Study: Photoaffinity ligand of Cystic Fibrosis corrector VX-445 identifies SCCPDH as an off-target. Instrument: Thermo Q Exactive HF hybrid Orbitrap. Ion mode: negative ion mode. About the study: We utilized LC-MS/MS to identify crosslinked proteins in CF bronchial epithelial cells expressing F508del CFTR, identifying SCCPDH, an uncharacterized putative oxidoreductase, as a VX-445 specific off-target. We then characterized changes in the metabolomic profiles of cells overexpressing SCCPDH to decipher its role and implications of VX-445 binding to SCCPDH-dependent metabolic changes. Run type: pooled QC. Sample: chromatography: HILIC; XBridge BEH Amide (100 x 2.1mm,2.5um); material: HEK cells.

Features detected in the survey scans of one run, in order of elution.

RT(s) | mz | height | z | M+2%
340 | 96.969 | 6.2e4 | - | -
340 | 291.007 | 3.9e4 | - | -
340 | 144.991 | 3.8e4 | - | -
340 | 130.992 | 3.4e4 | - | -
340 | 84.951 | 3.1e4 | - | -
340 | 226.995 | 2.8e4 | - | -
340 | 355.020 | 2.8e4 | - | -
340 | 256.059 | 2.8e4 | - | -
340 | 342.044 | 8.5e4 | 1 | -
340 | 146.987 | 2.6e4 | - | -
340 | 358.018 | 4.0e4 | - | -
340 | 351.008 | 2.9e4 | - | -
341 | 259.001 | 3.6e4 | - | -
341 | 209.004 | 3.0e4 | - | -
341 | 373.010 | 3.0e4 | - | -
342 | 146.938 | 3.1e4 | - | -
344 | 71.014 | 4.3e4 | - | -
344 | 132.867 | 1.2e5 | - | -
344 | 217.029 | 6.8e4 | - | -
344 | 134.864 | 6.6e4 | - | -
344 | 161.045 | 3.3e4 | - | -
344 | 136.862 | 3.1e4 | - | -
344 | 215.032 | 2.0e5 | - | -
344 | 269.088 | 7.8e4 | 1 | -
344 | 293.049 | 3.8e4 | - | -
345 | 225.061 | 8.9e4 | - | -
345 | 134.865 | 4.0e4 | - | -
345 | 242.052 | 3.0e4 | - | -
347 | 289.102 | 3.3e4 | - | -
347 | 308.998 | 2.9e4 | - | -
348 | 174.955 | 4.0e4 | - | -
348 | 102.957 | 3.6e4 | - | -
350 | 270.052 | 2.6e4 | - | -
352 | 273.017 | 2.7e4 | - | -
354 | 332.015 | 2.4e4 | - | -
354 | 399.096 | 4.3e4 | 1 | -
354 | 264.028 | 3.9e4 | - | -
354 | 238.025 | 3.2e4 | - | -
354 | 360.130 | 4.8e4 | 1 | -
354 | 383.122 | 2.3e5 | 1 | -
354 | 146.965 | 3.6e4 | - | -
354 | 265.044 | 3.4e4 | - | -
355 | 405.104 | 2.7e4 | 1 | -
355 | 152.996 | 2.6e4 | - | -
355 | 172.957 | 5.1e4 | - | -
355 | 451.110 | 3.3e4 | 1 | -
356 | 316.041 | 1.4e5 | 1 | -
356 | 323.013 | 3.1e4 | - | -
356 | 270.036 | 2.5e4 | - | -
356 | 157.011 | 4.0e4 | - | -
356 | 519.097 | 3.0e4 | - | -
356 | 384.029 | 1.2e5 | 1 | -
356 | 129.975 | 4.6e4 | - | -
357 | 452.016 | 9.4e4 | 1 | -
357 | 184.058 | 7.3e4 | - | -
357 | 406.011 | 2.4e4 | 1 | -
357 | 520.004 | 6.7e4 | 1 | -
357 | 587.992 | 5.6e4 | 1 | -
357 | 396.071 | 2.4e4 | - | -
358 | 464.059 | 2.6e4 | - | -
358 | 655.980 | 5.0e4 | 1 | -
358 | 723.967 | 4.5e4 | 1 | -
358 | 600.035 | 3.0e4 | - | -
358 | 116.071 | 1.4e5 | - | -
358 | 668.022 | 3.0e4 | 1 | -
358 | 791.955 | 2.9e4 | - | -
358 | 736.010 | 2.5e4 | - | -
359 | 532.047 | 2.6e4 | - | -
359 | 591.984 | 2.5e4 | - | -
359 | 794.404 | 2.6e4 | - | -
359 | 900.411 | 3.2e4 | - | -
359 | 764.436 | 3.2e4 | - | -
359 | 798.430 | 3.2e4 | - | -
359 | 726.417 | 2.8e4 | - | -
359 | 760.411 | 2.7e4 | - | -
360 | 730.442 | 3.3e4 | - | -
360 | 112.981 | 3.1e4 | - | -
360 | 124.121 | 2.1e5 | 1 | -
360 | 192.109 | 1.0e5 | - | -
361 | 866.417 | 2.6e4 | - | -
361 | 116.071 | 1.2e5 | - | -
361 | 114.989 | 9.5e4 | - | -
361 | 112.982 | 8.5e4 | - | -
361 | 113.007 | 2.9e4 | - | -
361 | 832.424 | 2.8e4 | - | -
363 | 182.043 | 5.0e4 | - | -
363 | 896.382 | 2.4e4 | - | -
364 | 828.394 | 3.1e4 | - | -
364 | 339.008 | 2.6e4 | - | -
364 | 1042.816 | 2.4e4 | - | -
364 | 113.007 | 4.4e4 | - | -
365 | 114.989 | 1.6e5 | - | -
365 | 657.889 | 7.6e4 | - | -
365 | 861.919 | 6.4e4 | - | -
365 | 114.055 | 1.0e5 | - | -
365 | 997.359 | 8.6e4 | - | -
365 | 793.364 | 7.4e4 | - | -
365 | 895.846 | 4.1e4 | - | -
365 | 934.348 | 3.7e4 | - | -
366 | 691.917 | 2.4e4 | - | -
